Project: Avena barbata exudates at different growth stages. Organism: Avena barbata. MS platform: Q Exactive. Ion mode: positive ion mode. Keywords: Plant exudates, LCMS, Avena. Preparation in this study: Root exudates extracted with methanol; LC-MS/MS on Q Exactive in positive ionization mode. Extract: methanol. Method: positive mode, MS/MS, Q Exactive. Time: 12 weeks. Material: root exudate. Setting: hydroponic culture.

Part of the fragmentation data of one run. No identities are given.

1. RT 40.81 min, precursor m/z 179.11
ProductMz, int
57.035, 28
59.050, 4
71.949, 3
73.029, 3
78.936, 3
88.023, 23
89.954, 3
120.162, 3
151.076, 7
161.097, 6
179.107, 100

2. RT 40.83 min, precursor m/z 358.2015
ProductMz, int
135.081, 4
161.096, 14
191.107, 100
192.111, 8
358.202, 39

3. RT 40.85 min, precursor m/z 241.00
ProductMz, int
60.045, 5
209.060, 22
213.993, 100
223.977, 57
232.004, 64

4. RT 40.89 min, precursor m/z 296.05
ProductMz, int
88.076, 14
184.020, 100
240.082, 50
250.988, 57
269.035, 28

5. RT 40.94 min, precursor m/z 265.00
ProductMz, int
223.978, 46
241.988, 100
256.004, 32

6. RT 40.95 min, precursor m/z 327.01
ProductMz, int
98.985, 100
174.993, 53
251.001, 21

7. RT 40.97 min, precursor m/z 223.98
ProductMz, int
68.020, 7
105.034, 7
122.030, 6
149.024, 100
150.028, 8
177.055, 57
178.060, 8
223.979, 7

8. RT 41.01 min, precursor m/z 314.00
ProductMz, int
91.055, 100
92.059, 12
149.024, 56
150.027, 6
205.086, 4
272.971, 68

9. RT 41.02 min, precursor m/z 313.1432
ProductMz, int
91.055, 100
149.024, 50
272.970, 33

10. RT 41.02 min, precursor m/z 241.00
ProductMz, int
105.034, 5
213.993, 100
223.977, 59
232.004, 76

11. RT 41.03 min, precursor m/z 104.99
ProductMz, int
54.946, 23
56.912, 17
58.066, 100
60.082, 86
61.003, 18
75.935, 22
88.077, 36

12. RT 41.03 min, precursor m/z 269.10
ProductMz, int
104.993, 5
109.101, 1
184.889, 1
186.997, 2
212.881, 1
241.069, 2
241.988, 3
250.988, 14
251.989, 1
269.100, 100

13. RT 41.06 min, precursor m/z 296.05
ProductMz, int
88.077, 17
184.020, 100
240.083, 56
250.988, 37
269.034, 33

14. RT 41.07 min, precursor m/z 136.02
ProductMz, int
60.957, 1
73.066, 1
102.967, 1
136.022, 100

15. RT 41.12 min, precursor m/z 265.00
ProductMz, int
223.977, 45
241.988, 100
256.004, 34

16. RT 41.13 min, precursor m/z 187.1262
ProductMz, int
83.086, 10
88.022, 85
104.993, 29
142.069, 5
187.127, 100

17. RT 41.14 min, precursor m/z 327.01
ProductMz, int
98.985, 100
174.993, 51
251.001, 20

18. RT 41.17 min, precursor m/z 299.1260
ProductMz, int
130.939, 38
153.014, 10
187.002, 100
243.065, 17

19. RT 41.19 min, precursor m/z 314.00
ProductMz, int
91.055, 100
92.058, 11
149.024, 52
150.027, 7
272.971, 76

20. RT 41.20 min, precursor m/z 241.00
ProductMz, int
213.993, 100
223.978, 57
232.004, 73

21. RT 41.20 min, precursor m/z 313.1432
ProductMz, int
91.055, 100
92.058, 4
149.024, 54
272.970, 39

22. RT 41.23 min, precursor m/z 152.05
ProductMz, int
58.066, 11
59.050, 1
59.074, 16
82.046, 1
89.061, 4
134.060, 1
152.048, 100

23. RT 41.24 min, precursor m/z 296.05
ProductMz, int
88.076, 15
184.020, 100
240.082, 56
250.988, 40
269.036, 17

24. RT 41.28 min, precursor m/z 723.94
ProductMz, int
366.021, 4
464.959, 61
473.960, 100
502.604, 4
696.927, 24

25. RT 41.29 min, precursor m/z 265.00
ProductMz, int
223.978, 43
241.988, 100
256.004, 36

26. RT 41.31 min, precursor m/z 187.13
ProductMz, int
83.087, 9
88.022, 81
104.993, 31
142.069, 4
187.127, 100

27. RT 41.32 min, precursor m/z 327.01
ProductMz, int
98.985, 100
174.993, 56
251.001, 20

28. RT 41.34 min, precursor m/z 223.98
ProductMz, int
59.029, 6
149.024, 100
177.056, 56
178.059, 9
212.863, 9
223.979, 9

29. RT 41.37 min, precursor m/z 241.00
ProductMz, int
105.034, 5
213.993, 100
223.978, 53
232.004, 67

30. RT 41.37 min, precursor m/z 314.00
ProductMz, int
91.055, 100
92.058, 13
149.024, 54
150.027, 6
205.086, 6
272.971, 74
